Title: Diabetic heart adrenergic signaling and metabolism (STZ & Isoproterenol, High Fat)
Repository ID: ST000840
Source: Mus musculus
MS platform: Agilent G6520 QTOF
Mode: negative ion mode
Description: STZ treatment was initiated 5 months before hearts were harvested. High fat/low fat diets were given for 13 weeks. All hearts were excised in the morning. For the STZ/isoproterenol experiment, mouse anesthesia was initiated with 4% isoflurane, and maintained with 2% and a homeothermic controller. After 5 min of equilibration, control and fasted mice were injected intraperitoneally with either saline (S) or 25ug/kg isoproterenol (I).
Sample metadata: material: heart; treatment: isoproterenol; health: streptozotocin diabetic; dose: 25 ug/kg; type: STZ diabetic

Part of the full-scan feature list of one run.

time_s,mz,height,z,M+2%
777,220.877,8.8e3,-,-
787,154.911,5.1e3,-,-
791,236.851,1.1e4,-,-
800,324.081,4.8e3,-,-
828,167.013,1.7e4,-,-
836,225.943,5.0e3,-,-
837,169.978,3.9e4,1,9
837,154.004,1.9e4,1,-
838,340.967,1.3e4,1,15
838,362.948,1.1e4,1,19
838,378.923,1.0e4,1,25
838,324.993,8.8e3,1,12
838,88.036,8.6e3,1,-
838,71.010,7.1e3,-,-
838,474.000,4.8e3,1,18
839,132.023,4.0e5,1,1
839,303.011,5.7e4,1,9
839,287.038,2.9e4,1,3
839,114.998,2.5e4,1,2
839,114.013,1.1e4,-,-
842,376.962,7.8e3,1,-
843,317.027,3.5e4,1,10
843,301.053,1.5e4,1,-
843,354.983,1.2e4,1,16
843,339.008,9.0e3,1,-
843,392.939,7.2e3,-,-
846,146.039,4.1e5,1,1
846,128.029,5.3e4,-,-
846,102.051,4.5e4,1,-
846,331.042,3.7e4,1,9
846,353.023,1.2e4,1,-
847,183.993,4.1e4,1,8
847,315.068,1.6e4,1,-
847,368.996,1.6e4,1,18
847,390.978,9.8e3,1,-
847,406.952,8.8e3,1,26
848,168.019,2.0e4,1,-
858,236.851,5.5e3,-,-
863,220.878,6.2e3,-,-
864,428.011,5.0e3,1,-
867,540.036,6.2e3,1,-
871,138.934,4.9e3,-,-
905,239.025,5.3e3,-,-
925,445.038,1.7e4,1,5
943,306.065,6.2e4,1,7
944,344.020,6.6e3,-,-
944,168.035,5.3e3,-,-
947,328.046,5.3e3,-,-
978,140.005,1.1e4,-,-
1091,208.925,5.0e3,-,-
1093,286.900,8.1e3,1,-
1093,425.066,7.2e3,1,13
1095,252.044,5.5e3,-,-
1104,318.065,2.1e4,1,-
1109,232.915,2.1e4,-,-
1114,224.014,4.5e4,1,7
1114,124.001,1.6e4,1,5
1120,188.048,1.1e4,1,-
1123,613.121,5.6e3,1,-
1126,130.045,9.7e3,1,-
1127,174.033,4.3e4,-,-
1130,606.055,1.9e4,1,7
1133,147.023,1.2e4,1,-
1133,399.085,9.9e3,1,7
1137,187.089,6.5e3,1,-
1139,279.024,9.5e3,-,-
1140,133.008,2.5e5,1,-
1140,275.011,1.3e5,1,3
1140,114.998,9.0e4,1,-
1140,274.014,3.0e4,-,-
1140,135.021,1.3e4,1,76
1140,308.980,1.1e4,1,14
1141,71.010,2.2e4,1,-
1141,300.038,7.2e3,1,-
1141,159.003,5.5e3,-,-
1146,314.953,8.3e3,-,-
1147,236.978,1.3e4,-,-
1155,560.061,2.7e4,1,6
1160,229.002,8.3e4,1,-
1160,96.964,2.0e4,-,-
1160,459.015,1.5e4,1,8
1160,138.973,1.2e4,-,-
1160,270.956,6.9e3,-,-
1161,384.952,1.1e4,1,-
1161,306.977,5.8e3,1,-
1163,401.011,1.5e4,1,-
1165,170.998,7.9e4,1,-
1165,784.124,3.2e4,1,9
1165,326.948,1.6e4,1,11
1165,343.007,9.4e3,1,-
1169,357.076,2.0e4,-,-
1169,265.031,1.5e4,-,-
1171,259.011,9.4e3,1,-
1171,289.021,9.1e3,1,-
1173,210.992,7.5e3,-,-
1178,382.086,1.1e5,1,3
1183,709.089,5.0e3,1,22
1185,305.057,1.1e4,2,-
1185,649.077,6.9e3,1,-
1185,304.049,5.0e3,-,-
1186,611.125,1.4e5,1,14
1186,633.105,1.7e4,1,17
1186,323.016,1.6e4,1,5
1186,306.063,9.9e3,-,-
1190,288.936,8.3e3,-,-
1195,232.914,2.1e4,-,-
1195,172.950,9.6e3,-,-
1196,286.901,7.1e3,-,-
1204,383.997,7.8e3,-,-
1205,404.000,9.0e3,1,-
1205,579.971,5.4e3,1,-
1206,368.024,2.0e4,1,3
1206,501.993,1.8e4,1,-
1207,361.061,2.3e4,-,-
1207,715.078,1.1e4,1,12
1208,346.043,5.3e5,1,2
1208,693.097,6.2e4,1,7
1208,424.018,1.8e4,1,-
1208,406.004,9.7e3,1,9
1208,134.040,7.1e3,-,-
1208,708.114,5.7e3,1,-
1211,558.045,1.7e4,1,7
1211,465.998,1.3e4,1,6
1211,503.982,8.9e3,1,8
1212,444.017,4.4e4,1,-
1212,563.968,5.6e3,1,-
1215,112.931,3.1e4,-,-
1218,198.909,8.1e3,-,-
1219,216.918,1.3e4,-,-
1219,334.865,5.7e3,-,-
1222,236.893,1.6e4,-,-
1222,194.936,5.2e3,-,-
1223,254.903,9.3e3,-,-
1223,176.928,9.2e3,-,-
1228,174.939,1.2e4,-,-
1230,296.860,7.4e3,-,-
1235,314.874,9.4e3,-,-
1249,234.904,1.5e4,-,-
1250,312.879,9.7e3,-,-
1252,294.869,6.4e3,-,-
1253,252.913,6.0e3,-,-
1263,306.064,5.3e3,-,-
1281,286.901,7.9e3,-,-
1282,232.915,2.4e4,-,-
1291,362.038,5.3e4,1,3
1294,710.075,6.1e3,1,10
1298,502.977,1.7e4,1,17
1298,425.002,1.6e4,1,-
1298,580.953,5.2e3,1,17
1299,347.028,4.6e5,1,2
1299,695.065,4.8e4,1,8
1299,717.046,1.1e4,1,-
1299,384.981,1.1e4,1,13
1299,406.989,1.0e4,1,9
1299,135.024,6.8e3,1,-
1299,404.984,5.8e3,-,-
1301,369.008,3.2e4,1,-
1304,446.952,1.6e4,1,12
1305,176.887,1.3e4,-,-
1306,194.897,5.6e4,-,-
1306,272.872,3.2e4,-,-
1306,134.888,1.7e4,1,41
1306,116.923,9.7e3,-,-
1306,195.897,9.6e3,-,-
1306,350.848,7.6e3,-,-
1307,196.896,5.5e3,-,-
1307,274.871,4.9e3,1,-
1308,273.872,6.9e3,-,-
1316,155.039,4.8e3,-,-
1317,289.057,6.3e4,1,3
1317,271.046,5.5e4,1,-
1317,336.004,8.8e3,-,-
1318,405.059,1.4e4,1,8
1320,330.563,4.8e3,2,-
1321,358.022,1.0e4,1,6
1321,435.999,5.1e3,1,13
1322,298.058,1.6e5,1,2
1322,662.137,1.3e4,1,16
1322,320.040,7.3e3,1,-
1330,286.901,6.9e3,-,-
1339,205.026,1.7e4,1,-
1345,372.957,2.5e4,1,12
1345,111.003,1.7e4,1,-
1345,378.977,1.1e4,-,-
1345,301.002,7.5e3,-,-
1346,191.011,8.2e4,1,2
1346,197.031,3.5e4,-,-
1346,116.019,7.7e3,-,-
1347,294.982,1.7e4,1,7
1347,371.961,6.1e3,-,-
1349,742.045,5.5e3,1,8
1376,286.900,7.6e3,-,-
1446,426.006,6.5e4,1,3
1446,447.987,7.7e3,1,6
1487,292.880,7.0e3,-,-
1489,230.520,3.9e4,1,-
1490,484.032,2.0e4,1,6
1491,308.495,1.6e4,1,-
1491,500.005,4.9e3,1,18
1492,462.051,1.6e5,1,4
1492,522.015,9.5e3,1,12
1492,208.526,8.4e3,-,-
1492,231.022,7.2e3,2,-
1493,134.040,6.6e3,-,-
1494,260.503,1.1e4,-,-
1563,154.940,1.1e4,-,-
1568,172.950,1.6e4,-,-
1568,258.910,7.2e3,-,-
1576,336.885,5.6e3,-,-
1583,426.007,1.5e4,1,4
1596,232.915,2.5e4,-,-
1599,286.900,8.5e3,-,-
1601,208.925,5.5e3,-,-
1610,289.045,7.6e3,1,-
1611,325.020,8.9e3,1,40
1612,93.030,2.4e4,1,-
1612,59.011,1.0e4,-,-
1613,211.070,3.1e4,1,5
1613,271.089,9.8e3,1,-
1621,637.309,4.8e3,1,19
1624,285.087,1.3e4,1,11
1629,643.298,8.0e3,1,14
1632,619.297,1.3e4,1,15
1632,265.137,1.0e4,1,8
1635,521.090,5.8e3,-,-
1638,421.211,1.3e4,1,-
1638,519.092,1.0e4,-,-
1638,465.112,9.9e3,-,-
1639,279.221,2.8e4,1,-
1640,293.167,5.2e3,1,-
1642,325.171,5.1e3,1,-
1645,255.222,2.6e4,1,2
1646,441.117,8.2e4,1,43
1646,405.141,6.6e4,1,12
1647,281.237,1.4e4,1,-
1651,621.313,9.2e3,1,13
1651,461.237,5.1e3,-,-
1654,923.477,1.5e4,1,-
1662,283.253,1.3e4,1,-
1668,515.134,7.5e3,1,55
1671,885.523,9.0e4,1,-
1672,713.165,5.4e3,1,58
1687,834.504,9.5e4,1,15
1698,862.527,2.7e4,-,-
1704,635.189,4.8e4,1,52
1704,599.213,2.0e4,1,22
1709,861.524,5.3e4,-,-
1712,863.530,8.8e3,-,-
1725,695.153,5.3e3,1,61
1734,864.546,6.3e3,-,-
1745,762.484,4.7e4,-,-
1748,763.487,2.2e4,-,-
1777,887.537,2.8e4,-,-
1777,789.502,1.7e4,1,-
1778,889.543,5.0e3,-,-
1783,888.540,1.5e4,-,-
1785,811.505,9.5e3,-,-
1787,788.498,3.5e4,-,-
1789,894.560,2.4e4,-,-
1789,793.283,6.0e3,1,39
1790,810.502,1.9e4,-,-
1790,829.258,6.1e3,-,-
1800,895.562,1.4e4,-,-
1800,893.582,6.4e3,-,-
1801,868.553,1.3e4,-,-
1803,892.579,1.1e4,-,-
1804,869.556,6.7e3,-,-
1841,786.503,1.3e4,1,-
1872,794.529,9.1e3,-,-
1875,818.555,4.9e3,-,-
1880,738.483,6.4e3,-,-
1910,747.492,3.8e4,-,-
1916,746.490,7.8e4,-,-
1922,764.499,1.2e4,1,18
1942,773.507,2.5e4,-,-
1945,772.504,4.8e4,-,-
1945,774.510,8.0e3,1,-
1952,871.561,9.0e3,-,-
1954,714.484,7.9e3,-,-
1959,870.558,1.7e4,-,-
1960,776.501,7.8e3,-,-
1962,740.498,7.0e3,1,-
1984,722.487,9.3e3,-,-
2000,749.501,7.5e3,-,-
2001,723.488,5.4e3,-,-
2006,748.500,1.4e4,-,-
2017,279.222,3.5e4,-,-
2018,725.491,5.7e3,-,-
2022,280.225,6.8e3,-,-
2024,820.541,1.6e4,-,-
2027,846.560,2.4e4,1,17
2029,844.565,1.6e4,1,-
2029,822.537,7.4e3,-,-
2030,821.542,8.5e3,-,-
